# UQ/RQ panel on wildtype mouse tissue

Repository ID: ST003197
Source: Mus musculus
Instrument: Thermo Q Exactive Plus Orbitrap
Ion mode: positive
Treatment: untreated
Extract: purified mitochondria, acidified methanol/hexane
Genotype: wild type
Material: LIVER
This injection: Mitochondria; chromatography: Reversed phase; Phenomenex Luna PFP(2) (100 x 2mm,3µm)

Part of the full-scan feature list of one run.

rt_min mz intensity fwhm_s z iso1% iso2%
9.74 867.445 2.7e5 4 - - -
9.74 794.461 2.4e5 3 - - -
9.74 794.996 1.9e5 4 1 64 -
9.74 803.478 1.8e5 6 - - -
9.74 921.362 1.5e5 4 1 70 -
9.74 849.951 1.4e5 3 2 127 -
9.74 780.981 1.3e5 4 1 52 -
9.74 819.931 1.2e5 4 - - -
9.74 979.368 1.2e5 3 - - -
9.74 878.442 1.1e5 2 - - -
9.74 811.446 1.1e5 2 - - -
9.74 765.751 1.0e5 1 - - -
9.74 900.440 9.9e4 2 - - -
9.74 987.368 9.7e4 1 - - -
9.74 918.430 9.3e4 2 - - -
9.74 900.925 9.3e4 2 2 116 -
9.74 957.344 9.1e4 3 1 83 -
9.74 894.421 8.7e4 2 - - -
9.74 932.420 8.6e4 2 2 67 -
9.74 854.955 8.3e4 3 1 87 -
9.74 822.442 2.0e6 4 1 36 17
9.74 792.981 1.4e6 3 2 85 -
9.74 848.460 3.6e5 5 1 76 48
9.74 884.433 2.7e5 3 - - -
9.74 752.529 2.5e5 8 - - -
9.74 838.931 2.5e5 2 2 164 -
9.74 865.458 2.4e5 5 1 68 -
9.74 811.951 2.3e5 2 2 85 -
9.74 775.511 1.3e5 4 2 102 -
9.74 833.439 1.3e5 4 - - -
9.74 944.495 1.2e5 4 1 65 35
9.74 824.954 1.0e5 3 1 66 42
9.74 917.445 9.6e4 1 - - -
9.74 941.381 8.4e4 2 1 72 -
9.74 820.443 1.8e6 4 - - -
9.74 885.439 2.7e5 3 1 60 -
9.74 883.434 2.6e5 3 - - -
9.74 882.446 1.2e5 3 - - -
9.74 950.294 1.2e5 1 - - -
9.74 906.425 1.1e5 2 - - -
9.74 851.938 1.1e5 3 2 167 -
9.74 830.430 1.1e5 4 - - -
9.74 872.455 1.1e5 3 2 81 -
9.74 860.955 9.6e4 2 1 77 74
9.74 830.952 9.4e4 2 1 62 77
9.74 848.941 8.8e4 1 - - -
9.74 895.416 8.5e4 1 - - -
9.74 949.323 8.3e4 3 - - -
9.75 857.417 1.0e6 8 1 60 -
9.75 859.431 9.2e5 5 - - -
9.75 802.472 3.3e5 7 - - -
9.75 805.992 3.1e5 4 - - -
9.75 846.458 2.5e5 4 - - -
9.75 868.452 1.7e5 4 1 66 60
9.75 831.438 1.0e5 4 - - -
9.75 843.954 9.4e4 2 - - -
9.75 952.325 8.7e4 1 - - -
9.75 828.442 8.4e4 1 1 64 -
9.75 870.928 8.3e4 1 2 153 -
9.75 744.555 6.0e5 9 1 50 -
9.75 844.435 1.1e5 2 1 77 -
9.75 892.452 9.1e4 2 - - -
9.75 806.981 1.9e5 4 - - -
9.75 928.766 1.2e5 7 - - -
9.75 834.598 8.5e4 1 1 47 -
9.75 808.588 7.2e5 7 - - -
9.75 764.233 2.8e5 8 - - -
9.75 753.529 1.2e5 6 - - -
9.75 758.570 1.4e6 8 1 47 17
9.75 714.507 7.1e5 7 1 45 16
9.75 784.596 5.5e5 11 1 46 -
9.75 809.601 2.0e5 3 1 66 24
9.75 838.424 1.6e5 7 - - -
9.75 784.993 1.0e5 4 1 61 -
9.75 901.460 8.3e4 2 - - -
9.76 764.523 4.3e7 9 1 48 -
9.76 806.571 3.5e6 8 1 52 -
9.76 780.559 3.9e5 6 1 50 -
9.76 756.556 3.2e5 8 1 46 -
9.76 832.598 3.0e5 5 1 52 -
9.76 764.814 2.9e5 8 1 48 -
9.76 783.580 2.8e5 4 - - -
9.76 862.432 1.2e5 4 - - -
9.76 796.463 1.1e5 2 - - -
9.76 764.897 1.1e5 2 - - -
9.76 732.553 8.6e4 8 1 54 -
9.76 623.503 2.6e6 10 - - -
9.76 796.453 9.5e4 1 - - -
9.76 879.452 8.7e4 1 - - -
9.76 783.491 3.7e5 3 2 128 -
9.76 764.294 2.4e5 5 1 48 -
9.76 813.514 1.1e5 1 - - -
9.76 834.617 9.8e4 3 - - -
9.76 718.538 8.3e4 10 - - -
9.77 624.506 1.2e6 9 - - -
9.77 722.513 1.5e5 9 - - -
9.77 826.448 9.8e4 1 - - -
9.77 794.576 1.2e5 4 - - -
9.77 810.589 1.1e5 4 - - -
9.77 837.936 1.0e5 5 - - -
